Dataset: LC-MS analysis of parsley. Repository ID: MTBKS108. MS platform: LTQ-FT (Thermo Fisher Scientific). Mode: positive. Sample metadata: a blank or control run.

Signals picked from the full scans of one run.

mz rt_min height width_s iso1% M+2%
702.5809 99.80 1.3e3 73 - -
465.3804 99.85 1.5e3 36 - -
1004.8993 99.85 1.3e3 84 - -
653.5286 99.85 1.1e3 83 - -
480.4393 99.89 2.9e3 46 - -
1381.1933 99.89 2.8e3 31 - -
371.3170 99.89 2.5e3 49 - -
442.0065 99.89 2.3e3 42 - -
391.2777 99.89 2.3e3 54 - -
1104.9724 99.89 2.2e3 31 - -
355.3041 99.89 2.0e3 92 - -
849.9893 99.89 1.6e3 39 - -
394.6489 99.89 1.3e3 31 - -
937.8305 99.89 1.2e3 21 - -
725.6031 99.89 1.2e3 23 - -
448.2580 99.89 1.1e3 42 - -
736.6630 99.94 2.5e3 31 - -
502.2770 99.94 2.5e3 49 - -
789.2794 99.94 2.4e3 39 - -
355.3234 99.94 2.3e3 50 - -
675.6017 99.94 2.1e3 18 - -
381.0360 99.94 1.9e3 21 - -
825.5486 99.94 1.9e3 125 60 -
314.2702 99.94 1.6e3 16 - -
667.6301 99.94 1.5e3 100 - -
654.5428 99.94 1.5e3 53 - -
700.6054 99.94 1.4e3 18 - -
309.2619 99.94 1.4e3 42 - -
803.5493 99.94 1.3e3 18 - -
356.4567 99.94 1.2e3 26 - -
653.5942 99.94 1.2e3 24 - -
429.2423 99.94 1.2e3 29 - -
1311.1343 99.94 1.1e3 44 - -
682.6101 99.94 9.8e2 21 - -
190.0504 99.98 2.2e3 42 - -
940.8727 100.03 2.4e3 105 - -
523.8577 100.03 1.9e3 356 - -
366.2420 100.03 1.4e3 33 - -
1286.1332 100.03 1.2e3 23 - -
799.5630 100.03 9.9e2 34 - -
451.3652 100.07 3.1e3 21 - -
1348.9041 100.07 2.2e3 54 - -
701.5800 100.07 2.1e3 57 - -
700.6021 100.07 2.1e3 57 - -
784.5221 100.07 2.0e3 68 - -
681.6066 100.07 1.7e3 49 - -
476.3584 100.07 1.5e3 41 - -
1286.0739 100.07 1.2e3 89 - -
656.5873 100.07 1.0e3 84 - -
473.3472 100.11 1.5e3 40 - -
447.2193 100.11 1.2e3 36 - -
721.5692 100.11 1.2e3 62 - -
755.5398 100.11 1.2e3 57 - -
409.2810 100.15 3.3e3 30 - -
744.5855 100.15 2.1e3 30 - -
878.6489 100.15 2.0e3 36 60 -
610.2427 100.15 1.8e3 38 - -
463.3402 100.15 1.7e3 25 - -
1051.8242 100.15 1.3e3 143 - -
698.2535 100.15 1.1e3 56 - -
394.2450 100.19 2.3e3 51 - -
373.3438 100.19 2.1e3 61 - -
357.2469 100.19 2.0e3 103 - -
685.5300 100.19 1.6e3 134 - -
483.4104 100.19 1.5e3 36 - -
1264.1436 100.19 1.4e3 56 - -
851.7231 100.19 1.2e3 56 - -
449.3781 100.19 1.2e3 18 - -
789.3080 100.23 3.1e3 27 - -
442.0210 100.23 2.9e3 32 - -
381.0535 100.23 2.8e3 29 - -
544.5842 100.23 1.5e3 65 - -
353.2521 100.23 1.4e3 17 - -
392.2657 100.23 1.4e3 54 - -
532.5842 100.23 1.3e3 78 - -
540.3042 100.23 1.3e3 53 - -
552.5407 100.23 1.2e3 15 - -
510.2927 100.23 1.1e3 34 - -
458.2801 100.27 3.3e3 60 - -
1105.0014 100.27 3.2e3 23 - -
409.2761 100.27 2.9e3 15 - -
1034.7991 100.27 2.7e3 172 36 -
953.8447 100.27 2.7e3 30 53 -
452.3963 100.27 2.4e3 12 - -
567.3820 100.27 2.1e3 12 - -
372.3308 100.27 1.9e3 204 - -
909.7678 100.27 1.8e3 119 - -
524.3091 100.27 1.8e3 62 - -
394.6599 100.27 1.7e3 15 - -
484.2778 100.27 1.6e3 137 - -
528.3040 100.27 1.6e3 61 - -
541.2550 100.27 1.5e3 83 - -
488.2727 100.27 1.4e3 43 - -
426.2353 100.27 1.4e3 46 - -
449.9406 100.27 1.2e3 222 - -
985.3609 100.27 1.1e3 17 - -
556.2995 100.27 1.1e3 32 - -
802.6322 100.27 1.0e3 33 - -
223.9890 100.31 2.8e3 69 - -
845.0715 100.31 2.5e3 188 - -
